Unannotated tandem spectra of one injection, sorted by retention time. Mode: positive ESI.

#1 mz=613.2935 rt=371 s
mass:107.0832 | height:64
mass:133.0864 | height:90
mass:177.0957 | height:77
mass:189.0436 | height:81
mass:225.1588 | height:86
mass:227.1299 | height:91
mass:233.0645 | height:194
mass:234.0710 | height:67
mass:251.0792 | height:95
mass:267.1769 | height:58
mass:317.2048 | height:73
mass:377.2782 | height:60
mass:401.2584 | height:88
mass:422.2720 | height:84
mass:427.2874 | height:65
mass:453.3467 | height:74
mass:517.3735 | height:71
mass:533.3428 | height:162
mass:535.3516 | height:72
mass:537.2006 | height:58
mass:611.3378 | height:69
mass:613.2912 | height:999

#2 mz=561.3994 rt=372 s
mass:117.0890 | height:51
mass:171.1208 | height:59
mass:183.1379 | height:64
mass:184.1103 | height:54
mass:193.1200 | height:64
mass:223.1708 | height:61
mass:227.1284 | height:75
mass:248.0622 | height:51
mass:271.2043 | height:66
mass:282.2799 | height:53
mass:287.1893 | height:53
mass:293.1730 | height:59
mass:293.2106 | height:69
mass:305.3236 | height:53
mass:319.1409 | height:54
mass:345.2116 | height:52
mass:349.1988 | height:64
mass:353.2562 | height:89
mass:419.3858 | height:57
mass:541.3715 | height:74
mass:558.3502 | height:74
mass:561.4006 | height:999

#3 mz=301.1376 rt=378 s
mass:97.9986 | height:110
mass:145.1048 | height:114
mass:255.2314 | height:75
mass:284.1773 | height:46
mass:299.2891 | height:79
mass:301.1417 | height:999

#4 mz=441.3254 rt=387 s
mass:101.0634 | height:73
mass:121.0617 | height:489
mass:121.1025 | height:80
mass:133.0826 | height:266
mass:164.1140 | height:68
mass:165.0932 | height:239
mass:170.1096 | height:86
mass:177.1131 | height:97
mass:209.1197 | height:212
mass:239.1502 | height:113
mass:247.2100 | height:169
mass:248.2036 | height:89
mass:249.2205 | height:75
mass:251.1300 | height:80
mass:297.2387 | height:66
mass:315.1812 | height:999
mass:316.1854 | height:195
mass:333.1901 | height:80
mass:335.2681 | height:143
mass:358.2884 | height:80
mass:438.3589 | height:72
mass:441.3216 | height:529

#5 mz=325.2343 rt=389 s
mass:123.1154 | height:219
mass:137.0201 | height:83
mass:137.1283 | height:85
mass:187.1507 | height:128
mass:237.1984 | height:70
mass:254.2191 | height:107
mass:265.1060 | height:105
mass:265.2123 | height:68
mass:280.2415 | height:72
mass:305.2403 | height:118
mass:307.2602 | height:111
mass:325.2313 | height:999

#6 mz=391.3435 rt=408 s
mass:89.0585 | height:214
mass:109.0638 | height:271
mass:110.0683 | height:263
mass:125.0652 | height:350
mass:133.0843 | height:498
mass:149.1270 | height:152
mass:167.0353 | height:201
mass:170.0892 | height:127
mass:195.1247 | height:999
mass:196.1207 | height:296
mass:245.1868 | height:230
mass:249.1613 | height:284
mass:250.7158 | height:140
mass:285.2738 | height:140
mass:297.2517 | height:58
mass:308.2638 | height:304
mass:333.2976 | height:107
mass:349.7530 | height:49
mass:354.2778 | height:123
mass:357.2386 | height:70
mass:389.3219 | height:226
mass:391.3463 | height:794

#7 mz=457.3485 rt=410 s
mass:81.0346 | height:106
mass:103.0513 | height:97
mass:117.0945 | height:57
mass:118.1272 | height:66
mass:147.0396 | height:56
mass:167.1154 | height:79
mass:185.0778 | height:63
mass:216.1433 | height:48
mass:253.2082 | height:58
mass:261.2050 | height:80
mass:263.2375 | height:57
mass:270.2404 | height:52
mass:271.0692 | height:54
mass:289.1175 | height:78
mass:293.2974 | height:75
mass:325.1713 | height:43
mass:329.2544 | height:48
mass:410.2945 | height:47
mass:414.1520 | height:55
mass:424.3103 | height:72
mass:427.3847 | height:49
mass:457.3510 | height:999

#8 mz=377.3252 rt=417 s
mass:89.0567 | height:138
mass:107.0709 | height:176
mass:109.0666 | height:115
mass:133.0842 | height:535
mass:151.0968 | height:126
mass:177.1091 | height:247
mass:195.1211 | height:539
mass:196.1287 | height:72
mass:209.0349 | height:46
mass:228.2385 | height:97
mass:237.1821 | height:93
mass:255.2247 | height:56
mass:265.1154 | height:84
mass:271.2600 | height:236
mass:272.2543 | height:56
mass:283.1532 | height:82
mass:315.2933 | height:44
mass:335.2386 | height:77
mass:353.0765 | height:76
mass:357.3114 | height:67
mass:375.1945 | height:70
mass:377.3220 | height:999

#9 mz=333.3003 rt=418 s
mass:85.1045 | height:118
mass:89.0594 | height:362
mass:133.0852 | height:323
mass:151.0942 | height:999
mass:152.0935 | height:221
mass:227.2365 | height:167
mass:271.2578 | height:35
mass:273.2201 | height:102
mass:313.2694 | height:102
mass:333.3041 | height:534

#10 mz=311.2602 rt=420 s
mass:164.1654 | height:233
mass:199.1711 | height:480
mass:235.2334 | height:999
mass:241.2169 | height:739
mass:293.2847 | height:285
mass:294.2847 | height:649
mass:295.2338 | height:713

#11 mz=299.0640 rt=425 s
mass:153.0547 | height:240
mass:173.1300 | height:329
mass:193.9817 | height:257
mass:195.0013 | height:184
mass:230.0304 | height:145
mass:256.2597 | height:697
mass:265.0137 | height:346
mass:266.0063 | height:234
mass:267.0001 | height:240
mass:267.9937 | height:234
mass:268.0175 | height:335
mass:281.0485 | height:229
mass:281.2031 | height:240
mass:283.0356 | height:999
mass:283.1906 | height:313
mass:284.0323 | height:190
mass:285.0306 | height:340
mass:297.2395 | height:145

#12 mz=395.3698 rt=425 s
mass:115.0727 | height:52
mass:135.1272 | height:46
mass:136.1187 | height:46
mass:139.1144 | height:45
mass:145.1048 | height:141
mass:147.1170 | height:68
mass:153.1268 | height:44
mass:157.0989 | height:55
mass:159.1191 | height:143
mass:160.1217 | height:57
mass:161.1310 | height:61
mass:170.1266 | height:44
mass:175.1441 | height:47
mass:177.1150 | height:51
mass:179.1252 | height:52
mass:213.1637 | height:45
mass:251.1750 | height:49
mass:255.2081 | height:50
mass:297.2635 | height:45
mass:327.3014 | height:48
mass:393.2677 | height:52
mass:395.3727 | height:999

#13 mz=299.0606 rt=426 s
mass:169.0741 | height:68
mass:209.0185 | height:89
mass:225.0304 | height:78
mass:227.2112 | height:82
mass:239.2354 | height:190
mass:240.2239 | height:49
mass:248.9894 | height:270
mass:249.9805 | height:32
mass:257.2698 | height:78
mass:265.0211 | height:198
mass:266.0158 | height:91
mass:266.9996 | height:196
mass:268.0072 | height:131
mass:279.2250 | height:86
mass:281.0578 | height:86
mass:283.0405 | height:181
mass:284.0266 | height:126
mass:297.1762 | height:105
mass:299.0629 | height:999

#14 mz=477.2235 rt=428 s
mass:111.1189 | height:57
mass:161.0915 | height:41
mass:184.1096 | height:61
mass:217.0852 | height:45
mass:229.0857 | height:46
mass:278.1870 | height:54
mass:279.0595 | height:245
mass:289.1784 | height:39
mass:307.1114 | height:185
mass:308.1072 | height:42
mass:363.1722 | height:58
mass:383.3037 | height:42
mass:389.1680 | height:84
mass:391.2375 | height:64
mass:419.2232 | height:60
mass:421.2434 | height:48
mass:440.3695 | height:43
mass:474.3417 | height:40
mass:475.2952 | height:84
mass:475.3283 | height:83
mass:475.3762 | height:65
mass:477.2259 | height:999

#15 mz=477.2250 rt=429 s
mass:89.0573 | height:81
mass:108.0561 | height:70
mass:109.0623 | height:72
mass:177.1079 | height:92
mass:188.1497 | height:74
mass:191.1784 | height:70
mass:228.1276 | height:72
mass:239.2340 | height:99
mass:245.1440 | height:72
mass:251.0472 | height:253
mass:279.0627 | height:254
mass:283.1751 | height:68
mass:283.2596 | height:72
mass:307.1035 | height:195
mass:308.1151 | height:66
mass:363.1675 | height:428
mass:364.2066 | height:68
mass:365.2691 | height:70
mass:377.2682 | height:99
mass:419.2324 | height:116
mass:475.3177 | height:76
mass:477.2204 | height:999

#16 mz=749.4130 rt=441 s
mass:233.1722 | height:11
mass:277.1327 | height:11
mass:283.2722 | height:18
mass:284.2769 | height:14
mass:287.1551 | height:10
mass:297.1738 | height:9
mass:337.3094 | height:28
mass:393.2174 | height:13
mass:403.2059 | height:13
mass:495.3033 | height:12
mass:585.4370 | height:9
mass:629.4645 | height:72
mass:630.4542 | height:20
mass:647.4803 | height:28
mass:648.4683 | height:20
mass:649.4891 | height:10
mass:650.4632 | height:12
mass:669.5140 | height:24
mass:670.5119 | height:10
mass:745.4779 | height:18
mass:747.4692 | height:18
mass:749.4088 | height:999

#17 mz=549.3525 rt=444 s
mass:80.0239 | height:54
mass:133.0838 | height:86
mass:167.1098 | height:54
mass:169.1200 | height:58
mass:171.0603 | height:48
mass:185.1156 | height:200
mass:209.0761 | height:82
mass:215.1599 | height:55
mass:265.0789 | height:116
mass:271.1487 | height:47
mass:293.0769 | height:49
mass:311.2933 | height:61
mass:374.2643 | height:50
mass:405.2430 | height:54
mass:405.3138 | height:55
mass:409.1983 | height:166
mass:436.2299 | height:49
mass:470.3758 | height:52
mass:509.3763 | height:63
mass:546.4805 | height:63
mass:547.3766 | height:89
mass:549.3560 | height:999

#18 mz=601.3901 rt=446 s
mass:89.0633 | height:80
mass:109.0994 | height:72
mass:121.0624 | height:71
mass:147.1164 | height:105
mass:155.0666 | height:105
mass:269.1391 | height:78
mass:280.2325 | height:117
mass:283.1786 | height:71
mass:311.2997 | height:129
mass:319.2240 | height:121
mass:327.2036 | height:70
mass:333.1894 | height:77
mass:349.2426 | height:78
mass:375.3569 | height:71
mass:396.3299 | height:122
mass:427.3703 | height:84
mass:455.3476 | height:102
mass:533.3628 | height:70
mass:551.3976 | height:85
mass:599.4058 | height:165
mass:599.4400 | height:98
mass:601.3967 | height:999

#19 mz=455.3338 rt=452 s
mass:89.0572 | height:6
mass:109.1066 | height:5
mass:125.1335 | height:6
mass:127.1488 | height:7
mass:149.0239 | height:17
mass:149.1282 | height:6
mass:150.0219 | height:6
mass:151.0969 | height:6
mass:160.1293 | height:6
mass:204.1806 | height:6
mass:255.2185 | height:5
mass:284.2657 | height:8
mass:311.2891 | height:8
mass:315.1588 | height:13
mass:329.1272 | height:9
mass:353.2621 | height:7
mass:363.2841 | height:5
mass:375.3528 | height:19
mass:439.3362 | height:8
mass:453.2606 | height:8
mass:453.3342 | height:9
mass:455.3334 | height:999

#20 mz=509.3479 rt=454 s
mass:89.0616 | height:101
mass:97.1029 | height:72
mass:99.0407 | height:86
mass:111.1172 | height:65
mass:118.1017 | height:98
mass:133.0872 | height:114
mass:149.0215 | height:75
mass:175.0850 | height:66
mass:211.1273 | height:65
mass:213.1186 | height:69
mass:267.1805 | height:65
mass:283.1757 | height:131
mass:293.1759 | height:82
mass:344.3219 | height:66
mass:449.3449 | height:66
mass:450.3933 | height:73
mass:493.4099 | height:817
mass:495.3588 | height:70
mass:495.4017 | height:66
mass:507.3345 | height:257
mass:507.3793 | height:78
mass:509.3437 | height:999

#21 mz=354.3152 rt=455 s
mass:95.0160 | height:88
mass:97.0984 | height:75
mass:121.1044 | height:102
mass:127.0964 | height:94
mass:129.0719 | height:72
mass:131.0940 | height:115
mass:145.1079 | height:73
mass:188.1447 | height:73
mass:231.1171 | height:81
mass:246.2231 | height:102
mass:265.0992 | height:81
mass:291.2802 | height:77
mass:296.3047 | height:65
mass:312.2827 | height:84
mass:313.2912 | height:192
mass:314.2972 | height:73
mass:318.3057 | height:90
mass:324.3321 | height:72
mass:331.3007 | height:969
mass:332.3016 | height:357
mass:333.3063 | height:80
mass:354.3177 | height:999

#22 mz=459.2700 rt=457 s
mass:123.0452 | height:31
mass:135.1154 | height:24
mass:161.1240 | height:21
mass:237.1526 | height:22
mass:257.0713 | height:25
mass:259.1446 | height:28
mass:281.2465 | height:25
mass:289.2003 | height:27
mass:303.2188 | height:25
mass:310.2748 | height:26
mass:319.2283 | height:25
mass:333.1350 | height:36
mass:338.2002 | height:23
mass:341.2983 | height:24
mass:379.3575 | height:25
mass:389.2781 | height:23
mass:401.2733 | height:22
mass:423.3917 | height:23
mass:441.3622 | height:44
mass:456.2832 | height:92
mass:457.2888 | height:508
mass:459.2710 | height:999

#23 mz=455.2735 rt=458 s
mass:123.0751 | height:17
mass:127.0754 | height:21
mass:134.0909 | height:18
mass:149.0230 | height:61
mass:150.0261 | height:15
mass:179.1082 | height:22
mass:181.1188 | height:28
mass:182.1226 | height:17
mass:188.1527 | height:16
mass:198.1138 | height:20
mass:199.1389 | height:15
mass:237.1490 | height:16
mass:275.1657 | height:35
mass:276.1665 | height:28
mass:291.3057 | height:15
mass:315.1581 | height:52
mass:316.1564 | height:19
mass:329.1338 | height:24
mass:437.3264 | height:28
mass:437.4074 | height:18
mass:452.3813 | height:20
mass:455.2787 | height:999

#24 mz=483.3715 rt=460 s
mass:95.0498 | height:122
mass:95.0884 | height:88
mass:101.0555 | height:71
mass:117.0891 | height:74
mass:125.0923 | height:98
mass:165.0918 | height:84
mass:167.0644 | height:71
mass:169.2002 | height:65
mass:185.1308 | height:67
mass:189.1124 | height:62
mass:190.1657 | height:75
mass:205.2009 | height:57
mass:239.2479 | height:67
mass:243.1597 | height:67
mass:293.2125 | height:62
mass:311.2907 | height:57
mass:325.2643 | height:57
mass:355.1649 | height:74
mass:408.2479 | height:88
mass:467.3710 | height:66
mass:481.3587 | height:406
mass:483.3723 | height:999

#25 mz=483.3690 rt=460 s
mass:97.0984 | height:37
mass:121.1074 | height:26
mass:125.0594 | height:32
mass:141.0118 | height:24
mass:143.1073 | height:24
mass:181.1161 | height:32
mass:183.0982 | height:23
mass:188.0947 | height:22
mass:189.1115 | height:97
mass:202.1666 | height:22
mass:225.1104 | height:34
mass:227.1212 | height:39
mass:238.1099 | height:34
mass:253.1539 | height:30
mass:263.2401 | height:33
mass:277.1955 | height:26
mass:353.2064 | height:24
mass:439.3210 | height:22
mass:446.3698 | height:22
mass:480.3176 | height:24
mass:481.3625 | height:201
mass:483.3677 | height:999

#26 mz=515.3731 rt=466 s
mass:159.1153 | height:264
mass:160.1194 | height:117
mass:162.1336 | height:236
mass:164.1576 | height:125
mass:187.1505 | height:323
mass:191.1797 | height:611
mass:192.1803 | height:149
mass:201.1335 | height:159
mass:226.1515 | height:139
mass:233.1577 | height:309
mass:247.1686 | height:264
mass:248.1734 | height:139
mass:249.1508 | height:131
mass:311.2892 | height:133
mass:395.3274 | height:157
mass:396.3399 | height:379
mass:411.3165 | height:137
mass:437.3412 | height:640
mass:439.3720 | height:141
mass:455.3761 | height:176
mass:513.3716 | height:307
mass:515.3775 | height:999

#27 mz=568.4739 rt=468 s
mass:89.0594 | height:149
mass:133.0853 | height:170
mass:135.1125 | height:130
mass:175.1462 | height:123
mass:177.1120 | height:630
mass:186.0419 | height:125
mass:230.1972 | height:134
mass:269.2864 | height:199
mass:283.2637 | height:427
mass:310.1039 | height:151
mass:310.3172 | height:123
mass:313.3029 | height:132
mass:321.1793 | height:147
mass:327.1996 | height:289
mass:407.3311 | height:138
mass:413.2612 | height:125
mass:467.3480 | height:170
mass:496.4151 | height:136
mass:525.3735 | height:151
mass:551.4578 | height:693
mass:552.4590 | height:233
mass:568.4686 | height:999

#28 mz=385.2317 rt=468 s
mass:118.0852 | height:161
mass:151.1098 | height:88
mass:189.1639 | height:98
mass:201.1043 | height:153
mass:324.3365 | height:46
mass:335.1989 | height:82
mass:341.3076 | height:60
mass:383.2380 | height:80
mass:385.2320 | height:999

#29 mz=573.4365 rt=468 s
mass:117.0873 | height:42
mass:123.0782 | height:35
mass:152.0083 | height:40
mass:177.1065 | height:50
mass:187.1116 | height:35
mass:193.1272 | height:40
mass:205.1347 | height:44
mass:258.9874 | height:49
mass:262.2492 | height:34
mass:274.1490 | height:37
mass:283.2304 | height:47
mass:301.1638 | height:40
mass:309.0176 | height:39
mass:395.3486 | height:36
mass:411.3671 | height:45
mass:437.2457 | height:39
mass:451.3673 | height:40
mass:543.3935 | height:50
mass:558.5715 | height:34
mass:571.0511 | height:44
mass:571.3810 | height:153
mass:573.4326 | height:999

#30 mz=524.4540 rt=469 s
mass:95.0838 | height:161
mass:96.0758 | height:215
mass:117.0888 | height:178
mass:189.1609 | height:164
mass:199.1414 | height:138
mass:233.1902 | height:150
mass:258.2621 | height:183
mass:267.1211 | height:229
mass:267.2664 | height:206
mass:269.2225 | height:288
mass:279.1789 | height:135
mass:311.2961 | height:161
mass:347.1554 | height:141
mass:429.3676 | height:138
mass:437.2819 | height:164
mass:465.3376 | height:155
mass:467.3460 | height:172
mass:507.4250 | height:999
mass:508.4252 | height:175
mass:521.3641 | height:158
mass:522.3890 | height:265
mass:524.4585 | height:640

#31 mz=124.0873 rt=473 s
mass:123.0913 | height:42
mass:124.0374 | height:138
mass:124.0862 | height:999

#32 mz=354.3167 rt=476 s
mass:95.0158 | height:52
mass:99.0626 | height:44
mass:99.1150 | height:44
mass:101.0406 | height:59
mass:107.0543 | height:55
mass:115.0618 | height:65
mass:117.0769 | height:71
mass:125.1280 | height:53
mass:129.0763 | height:49
mass:130.0769 | height:66
mass:131.0901 | height:75
mass:135.0841 | height:54
mass:136.0872 | height:49
mass:147.0810 | height:48
mass:209.0745 | height:55
mass:284.2926 | height:69
mass:285.2928 | height:45
mass:295.2665 | height:85
mass:313.2912 | height:248
mass:331.3028 | height:759
mass:332.2994 | height:210
mass:354.3170 | height:999

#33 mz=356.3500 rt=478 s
mass:75.0265 | height:102
mass:99.0622 | height:69
mass:130.0734 | height:102
mass:131.0894 | height:87
mass:135.0889 | height:88
mass:136.0807 | height:76
mass:155.0805 | height:81
mass:167.1054 | height:63
mass:193.8843 | height:63
mass:243.2155 | height:100
mass:284.2960 | height:440
mass:285.3046 | height:139
mass:295.2095 | height:91
mass:313.2932 | height:244
mass:314.2947 | height:84
mass:331.3027 | height:659
mass:332.3027 | height:425
mass:333.3071 | height:118
mass:338.3337 | height:78
mass:350.3009 | height:69
mass:354.3182 | height:797
mass:356.3459 | height:999

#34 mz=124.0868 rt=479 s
mass:84.0596 | height:37
mass:124.0874 | height:999

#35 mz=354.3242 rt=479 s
mass:97.1054 | height:88
mass:101.0377 | height:52
mass:111.0664 | height:50
mass:117.0714 | height:56
mass:145.1026 | height:69
mass:147.0838 | height:71
mass:181.1316 | height:54
mass:195.2060 | height:50
mass:237.1083 | height:45
mass:254.0537 | height:35
mass:284.2988 | height:61
mass:285.3346 | height:41
mass:293.1793 | height:44
mass:295.2812 | height:45
mass:299.2066 | height:43
mass:313.2888 | height:208
mass:331.3019 | height:999
mass:332.3017 | height:227
mass:333.3113 | height:43
mass:334.3194 | height:35
mass:338.3401 | height:43
mass:349.3145 | height:98

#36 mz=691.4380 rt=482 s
mass:113.0578 | height:28
mass:166.0869 | height:31
mass:201.1633 | height:27
mass:209.0749 | height:104
mass:213.1190 | height:38
mass:219.1249 | height:27
mass:235.1346 | height:30
mass:246.1587 | height:30
mass:295.1901 | height:30
mass:335.1871 | height:26
mass:365.2536 | height:26
mass:377.2245 | height:32
mass:391.2174 | height:31
mass:435.1979 | height:66
mass:436.2062 | height:26
mass:483.3683 | height:32
mass:503.3429 | height:29
mass:505.3551 | height:54
mass:689.4114 | height:42
mass:689.4586 | height:53
mass:689.5118 | height:108
mass:691.4406 | height:999

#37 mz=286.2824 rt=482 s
mass:93.0716 | height:153
mass:97.0630 | height:222
mass:117.0896 | height:84
mass:121.1007 | height:284
mass:168.1433 | height:107
mass:169.0799 | height:143
mass:195.1740 | height:133
mass:200.1755 | height:135
mass:220.1683 | height:41
mass:233.2082 | height:171
mass:245.1439 | height:89
mass:259.9933 | height:123
mass:284.2161 | height:56
mass:286.2794 | height:999

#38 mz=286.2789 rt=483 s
mass:95.0844 | height:446
mass:97.0643 | height:727
mass:103.0731 | height:950
mass:109.1023 | height:407
mass:131.1061 | height:184
mass:145.1303 | height:446
mass:163.1502 | height:427
mass:187.1734 | height:456
mass:215.2014 | height:504
mass:223.2395 | height:485
mass:267.2629 | height:359
mass:286.2813 | height:999

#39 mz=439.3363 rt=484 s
mass:95.0892 | height:50
mass:111.0435 | height:46
mass:161.0923 | height:36
mass:161.1337 | height:23
mass:169.1258 | height:49
mass:181.0779 | height:41
mass:189.1638 | height:30
mass:191.1891 | height:41
mass:203.1805 | height:40
mass:227.1212 | height:34
mass:229.2043 | height:43
mass:237.1250 | height:59
mass:244.8524 | height:27
mass:267.0771 | height:35
mass:285.2560 | height:43
mass:300.8027 | height:47
mass:323.2224 | height:41
mass:349.2831 | height:25
mass:384.2249 | height:32
mass:401.2827 | height:29
mass:423.3412 | height:41
mass:439.3369 | height:999

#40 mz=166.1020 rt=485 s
mass:120.0779 | height:212
mass:124.0827 | height:999
mass:125.0896 | height:669
mass:148.0811 | height:637
mass:149.0717 | height:478

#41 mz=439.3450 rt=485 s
mass:121.1050 | height:74
mass:123.1171 | height:38
mass:127.1145 | height:74
mass:159.1183 | height:63
mass:187.1481 | height:44
mass:203.1801 | height:39
mass:215.1779 | height:47
mass:221.1513 | height:61
mass:231.1322 | height:51
mass:233.1805 | height:44
mass:268.1645 | height:52
mass:269.2215 | height:52
mass:279.1223 | height:49
mass:297.2254 | height:31
mass:307.2752 | height:35
mass:339.2952 | height:55
mass:381.3521 | height:34
mass:421.3898 | height:41
mass:423.3625 | height:46
mass:437.3231 | height:91
mass:437.3685 | height:38
mass:439.3479 | height:999

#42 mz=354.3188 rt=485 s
mass:95.0883 | height:49
mass:101.0445 | height:75
mass:117.0743 | height:92
mass:118.0745 | height:43
mass:133.0821 | height:42
mass:230.1439 | height:50
mass:233.1667 | height:39
mass:245.1848 | height:39
mass:275.2704 | height:43
mass:285.2588 | height:34
mass:301.2545 | height:41
mass:303.2483 | height:39
mass:312.0951 | height:45
mass:313.2916 | height:138
mass:314.2943 | height:72
mass:331.3019 | height:999
mass:332.3091 | height:243
mass:333.3029 | height:71
mass:333.3194 | height:73
mass:349.3094 | height:107
mass:350.3148 | height:58
mass:354.3168 | height:940

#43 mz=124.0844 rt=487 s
mass:84.0409 | height:22
mass:124.0857 | height:999

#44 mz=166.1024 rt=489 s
mass:110.0734 | height:294
mass:124.0863 | height:999
mass:125.0861 | height:405
mass:149.1272 | height:255

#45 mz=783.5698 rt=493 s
mass:96.0602 | height:31
mass:117.0934 | height:25
mass:177.1253 | height:29
mass:177.1643 | height:21
mass:234.1721 | height:33
mass:301.1426 | height:27
mass:311.2921 | height:46
mass:323.1643 | height:25
mass:393.2979 | height:999
mass:394.3005 | height:261
mass:395.2985 | height:27
mass:413.2659 | height:574
mass:414.2725 | height:99
mass:415.2761 | height:26
mass:485.2780 | height:23
mass:779.4831 | height:23
mass:780.5327 | height:23
mass:780.5999 | height:32
mass:781.4741 | height:23

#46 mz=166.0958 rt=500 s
mass:120.0795 | height:51
mass:124.0869 | height:438
mass:125.0716 | height:146
mass:166.0990 | height:999

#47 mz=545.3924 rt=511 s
mass:101.0715 | height:44
mass:119.0779 | height:26
mass:124.0835 | height:25
mass:125.0832 | height:27
mass:127.0859 | height:42
mass:172.1347 | height:33
mass:175.1296 | height:36
mass:185.1114 | height:44
mass:197.0286 | height:26
mass:205.0778 | height:25
mass:221.1409 | height:25
mass:227.9931 | height:27
mass:250.2419 | height:26
mass:265.0788 | height:214
mass:265.1895 | height:26
mass:266.0827 | height:35
mass:405.2371 | height:291
mass:406.2354 | height:61
mass:468.1708 | height:26
mass:543.2726 | height:27
mass:543.3174 | height:47
mass:545.3951 | height:999

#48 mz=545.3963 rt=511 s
mass:101.0704 | height:16
mass:117.0902 | height:14
mass:162.1354 | height:16
mass:163.1472 | height:14
mass:183.1016 | height:14
mass:185.1148 | height:114
mass:186.1202 | height:22
mass:187.1032 | height:25
mass:219.1612 | height:15
mass:245.1351 | height:13
mass:261.1429 | height:15
mass:265.0809 | height:277
mass:266.0835 | height:16
mass:304.9105 | height:14
mass:391.2461 | height:13
mass:405.2375 | height:273
mass:406.2466 | height:44
mass:411.2405 | height:17
mass:489.0286 | height:14
mass:489.4353 | height:15
mass:543.4000 | height:19
mass:545.3957 | height:999

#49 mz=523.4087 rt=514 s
mass:89.0607 | height:108
mass:98.9832 | height:62
mass:101.0998 | height:42
mass:124.9959 | height:28
mass:125.1007 | height:44
mass:145.1210 | height:206
mass:146.1211 | height:34
mass:187.0332 | height:79
mass:199.0764 | height:27
mass:223.1325 | height:27
mass:224.1335 | height:31
mass:225.1873 | height:27
mass:231.1202 | height:34
mass:236.2388 | height:30
mass:243.0962 | height:355
mass:383.2550 | height:721
mass:384.2578 | height:179
mass:420.2164 | height:30
mass:461.3476 | height:32
mass:479.3053 | height:28
mass:520.3631 | height:30
mass:523.4117 | height:999

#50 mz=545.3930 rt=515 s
mass:125.0803 | height:10
mass:185.1137 | height:90
mass:247.0777 | height:5
mass:265.0809 | height:159
mass:266.0803 | height:16
mass:405.2365 | height:165
mass:406.2426 | height:31
mass:407.2466 | height:12
mass:543.4042 | height:10
mass:543.4396 | height:6
mass:545.3934 | height:999

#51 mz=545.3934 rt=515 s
mass:148.0879 | height:5
mass:171.1327 | height:6
mass:185.1153 | height:73
mass:211.0980 | height:6
mass:213.1084 | height:6
mass:247.0665 | height:12
mass:264.9507 | height:5
mass:265.0813 | height:246
mass:266.0836 | height:10
mass:297.2841 | height:6
mass:405.2383 | height:242
mass:406.2428 | height:34
mass:407.2401 | height:6
mass:489.3021 | height:5
mass:508.4062 | height:7
mass:543.4124 | height:6
mass:545.3943 | height:999

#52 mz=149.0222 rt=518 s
mass:92.0487 | height:122
mass:107.0874 | height:177
mass:149.0240 | height:999

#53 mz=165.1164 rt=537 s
mass:124.0866 | height:790
mass:141.0720 | height:78
mass:148.0940 | height:120
mass:165.1138 | height:999

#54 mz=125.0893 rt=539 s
mass:77.9868 | height:38
mass:83.0594 | height:45
mass:83.1137 | height:38
mass:125.0865 | height:999

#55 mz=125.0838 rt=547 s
mass:124.0396 | height:20
mass:124.0869 | height:999
mass:125.0311 | height:12
mass:125.0855 | height:235

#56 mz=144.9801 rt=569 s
mass:85.0392 | height:107
mass:102.0711 | height:99
mass:102.0890 | height:86
mass:104.0481 | height:145
mass:119.9786 | height:67
mass:121.9674 | height:547
mass:123.9626 | height:49
mass:131.9628 | height:53
mass:144.9806 | height:999

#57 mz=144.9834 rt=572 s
mass:85.0383 | height:74
mass:102.0614 | height:85
mass:104.0373 | height:26
mass:104.9567 | height:58
mass:121.9665 | height:999
mass:131.9596 | height:47
mass:144.9813 | height:906

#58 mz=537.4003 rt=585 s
mass:115.0760 | height:20
mass:137.1371 | height:35
mass:168.0339 | height:19
mass:179.0695 | height:20
mass:252.1301 | height:23
mass:281.1279 | height:20
mass:281.2958 | height:20
mass:282.2707 | height:21
mass:291.1597 | height:19
mass:299.2913 | height:22
mass:308.1882 | height:21
mass:318.7943 | height:26
mass:345.1373 | height:23
mass:367.1816 | height:33
mass:367.2093 | height:20
mass:371.2010 | height:24
mass:400.0656 | height:28
mass:483.8140 | height:31
mass:489.8060 | height:41
mass:507.8194 | height:28
mass:535.2037 | height:20
mass:537.3959 | height:999

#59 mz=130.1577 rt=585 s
mass:85.0392 | height:124
mass:130.1592 | height:999

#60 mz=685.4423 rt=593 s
mass:115.0720 | height:6
mass:137.0491 | height:6
mass:215.9977 | height:5
mass:219.1568 | height:7
mass:295.1515 | height:8
mass:430.2840 | height:5
mass:660.3668 | height:5
mass:665.4546 | height:8
mass:681.9965 | height:6
mass:682.9604 | height:8
mass:683.4344 | height:10
mass:685.4363 | height:999

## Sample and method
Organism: Homo sapiens
Mass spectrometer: maXis
Preparation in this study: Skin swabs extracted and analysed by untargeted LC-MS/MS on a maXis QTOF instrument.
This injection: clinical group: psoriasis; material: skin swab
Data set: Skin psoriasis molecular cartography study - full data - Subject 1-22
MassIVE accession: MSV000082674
